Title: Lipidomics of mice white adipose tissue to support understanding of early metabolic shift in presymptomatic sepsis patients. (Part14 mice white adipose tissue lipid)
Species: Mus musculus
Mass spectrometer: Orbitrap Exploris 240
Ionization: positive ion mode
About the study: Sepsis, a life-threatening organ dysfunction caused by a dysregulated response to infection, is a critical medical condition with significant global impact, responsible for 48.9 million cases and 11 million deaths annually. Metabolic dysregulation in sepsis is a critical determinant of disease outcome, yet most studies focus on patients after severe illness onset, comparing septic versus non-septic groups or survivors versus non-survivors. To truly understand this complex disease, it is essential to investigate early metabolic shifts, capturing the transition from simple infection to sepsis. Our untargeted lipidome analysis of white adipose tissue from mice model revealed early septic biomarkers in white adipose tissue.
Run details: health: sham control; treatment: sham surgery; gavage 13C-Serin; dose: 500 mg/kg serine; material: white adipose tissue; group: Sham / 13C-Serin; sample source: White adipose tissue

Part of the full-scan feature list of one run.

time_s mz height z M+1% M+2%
821 1186.018 4.4e6 1 84 30
822 1254.281 2.9e6 - - -
822 1326.228 1.6e6 - - -
822 1414.222 1.3e6 1 119 -
822 1428.239 9.9e5 1 116 -
822 1324.315 9.9e5 1 92 64
822 1267.260 9.9e5 - - -
822 816.648 9.1e5 - - -
822 1289.270 8.7e5 - - -
822 1266.258 7.3e5 - - -
822 756.591 6.9e5 - - -
822 1141.253 6.8e5 - - -
822 1101.212 4.9e5 - - -
822 1345.332 4.8e5 - - -
822 595.530 5.9e6 1 44 9
822 313.274 5.3e6 1 17 -
822 654.604 4.9e6 1 40 -
822 680.481 3.3e6 1 60 20
822 1284.276 2.4e6 1 120 -
822 1287.271 2.2e6 - - -
822 685.498 1.6e6 1 38 -
822 1268.251 1.6e6 1 86 72
822 679.482 1.5e6 - - -
822 1346.238 1.5e6 1 68 49
822 1340.334 1.4e6 - - -
822 1228.009 1.3e6 1 85 -
822 668.617 1.1e6 1 56 -
822 1264.348 7.2e5 1 94 103
822 1354.407 5.9e5 1 107 -
822 747.469 5.8e5 - - -
822 800.662 5.6e5 - - -
822 1428.418 5.5e5 - - -
823 663.454 5.2e6 1 47 12
823 1174.287 1.1e6 - - -
823 1400.304 7.6e5 - - -
823 1310.256 6.3e5 1 114 89
823 1045.220 5.9e5 - - -
823 702.489 5.0e5 - - -
823 852.251 4.6e5 - - -
824 709.540 5.2e6 1 57 11
824 667.528 3.8e6 1 50 -
824 760.645 3.7e6 1 46 -
824 950.325 3.3e6 1 91 -
824 732.614 3.2e6 1 50 -
824 746.630 3.0e6 1 46 18
824 725.511 2.7e6 1 38 -
824 979.355 1.3e6 - - -
824 1115.358 1.2e6 1 89 -
824 1402.301 8.4e5 1 92 -
824 1114.353 8.1e5 - - -
824 850.254 6.0e5 - - -
824 537.535 5.1e5 - - -
824 704.212 3.8e5 - - -
824 1238.050 5.8e6 1 90 40
824 1339.189 2.8e6 1 106 79
824 1324.174 2.6e6 1 105 -
824 1338.187 1.9e6 - - -
824 964.337 1.8e6 1 92 -
824 1341.335 1.6e6 1 105 -
824 1288.271 1.5e6 - - -
824 978.355 1.2e6 - - -
824 1026.282 9.4e5 1 90 106
824 817.681 8.6e5 - - -
824 702.214 8.3e5 - - -
824 300.145 7.3e5 - - -
824 1254.197 5.1e5 1 115 -
824 964.780 4.3e5 - - -
825 693.565 2.8e6 1 45 -
825 688.611 2.6e6 1 38 30
825 1208.286 2.5e6 1 85 66
825 1206.297 1.4e6 - - -
825 1345.241 1.3e6 - - -
825 930.223 1.1e6 - - -
825 653.572 6.2e5 - - -
825 777.234 5.7e5 - - -
825 1453.154 5.6e5 - - -
825 304.300 4.5e5 - - -
825 438.379 4.2e5 - - -
825 1046.216 4.0e5 - - -
826 680.619 5.4e6 1 43 10
826 666.603 4.9e6 1 49 -
826 621.545 4.7e6 1 43 16
826 908.279 2.9e6 1 73 61
826 817.194 1.9e6 1 79 68
826 945.200 1.6e6 1 82 105
826 764.639 1.4e6 1 62 -
826 705.499 1.2e6 1 68 -
826 972.313 5.6e5 - - -
826 851.255 5.4e5 - - -
826 773.484 5.3e5 - - -
826 1133.274 5.0e6 - - -
826 1446.158 3.3e6 1 113 -
826 1023.218 2.0e6 1 77 64
826 931.217 1.6e6 1 46 -
826 1244.175 1.6e6 - - -
826 711.514 1.4e6 1 40 -
826 1043.225 1.1e6 1 84 -
826 907.246 9.5e5 - - -
826 848.272 6.9e5 1 72 -
826 1280.040 6.9e5 - - -
826 769.595 6.7e5 - - -
826 1002.287 5.3e5 - - -
827 1115.323 2.1e6 1 92 -
827 694.634 1.0e6 - - -
827 1042.225 9.1e5 - - -
827 701.485 6.7e5 - - -
827 1358.307 5.8e5 1 63 -
827 1192.239 5.6e5 - - -
827 1156.185 5.0e5 - - -
827 1158.181 4.2e5 - - -
828 722.528 1.6e6 - - -
828 1114.319 1.3e6 - - -
828 1222.328 1.1e6 1 112 -
828 774.601 9.8e5 1 41 -
828 1086.282 6.5e5 1 85 88
828 389.397 6.3e5 - - -
828 1100.299 5.0e5 - - -
828 790.655 1.3e6 1 55 -
828 795.612 5.9e5 - - -
828 576.572 5.4e5 - - -
828 224.128 3.7e5 - - -
829 594.582 1.3e6 1 47 -
829 1199.138 8.3e5 1 97 57
829 1462.210 6.4e5 1 87 -
829 1070.220 5.6e5 - - -
829 616.564 4.7e5 - - -
830 1428.228 1.6e6 1 86 -
830 1370.161 1.4e6 1 109 -
830 1108.399 1.2e6 1 109 86
830 1427.224 1.1e6 - - -
830 696.239 7.4e5 - - -
830 697.241 5.5e5 - - -
830 1278.223 5.6e6 1 110 -
830 1218.255 3.2e6 1 115 -
830 815.700 2.9e6 1 43 14
830 1257.107 2.4e6 1 80 107
830 1142.220 2.4e6 1 113 107
830 1039.250 1.9e6 1 78 93
830 1117.330 1.6e6 - - -
830 1244.137 1.5e6 1 68 -
830 1071.221 6.9e5 - - -
830 1197.138 6.8e5 1 98 -
830 1083.185 6.5e5 1 104 65
830 1307.254 6.3e5 1 89 -
830 1246.285 4.3e5 - - -
830 1115.189 4.2e5 - - -
831 1204.240 5.6e6 1 117 106
831 1103.318 2.5e6 - - -
831 1158.363 1.8e6 1 112 105
831 789.684 1.7e6 1 31 -
831 1262.190 1.6e6 1 123 -
831 578.587 1.2e6 - - -
831 1202.226 1.2e6 - - -
831 949.199 9.5e5 1 86 57
831 341.305 8.4e5 - - -
831 1106.317 8.3e5 - - -
831 1193.238 7.2e5 - - -
831 1252.197 5.3e5 1 94 -
831 1306.254 4.8e5 - - -
831 1248.290 4.7e5 - - -
831 1225.247 4.2e5 - - -
831 628.552 3.9e5 - - -
832 1286.272 3.2e6 - - -
832 1270.263 2.8e6 1 59 -
832 708.512 1.8e6 1 58 -
832 1290.081 1.3e6 1 83 -
832 692.619 1.3e6 1 71 -
832 1323.328 1.2e6 1 102 109
832 337.274 1.0e6 - - -
832 730.597 5.2e5 - - -
832 554.176 4.5e5 - - -
832 1073.233 4.0e5 - - -
832 1290.269 3.8e5 - - -
832 1444.381 4.1e6 - - -
832 685.517 3.5e6 1 54 -
832 1069.240 1.9e6 1 93 62
832 706.635 1.1e6 - - -
832 1322.327 9.1e5 - - -
832 629.551 8.8e5 - - -
832 1272.243 6.5e5 1 66 -
832 647.562 5.1e5 - - -
832 1282.304 5.1e5 - - -
832 724.534 3.7e5 - - -
832 692.583 3.6e5 - - -
833 646.614 6.2e6 1 45 -
833 1082.255 5.9e6 1 102 90
833 698.255 4.5e6 1 65 56
833 1054.222 3.2e6 1 97 72
833 1068.239 1.7e6 - - -
833 719.702 1.4e6 - - -
833 1053.209 1.3e6 - - -
833 1478.242 5.6e5 - - -
833 629.195 3.7e5 - - -
833 668.595 2.3e6 1 43 -
833 628.603 1.9e6 - - -
834 620.597 2.0e6 - - -
835 1185.307 3.3e6 - - -
835 1119.328 1.5e6 - - -
835 1186.308 5.8e6 1 88 -
835 1312.195 4.9e6 1 61 51
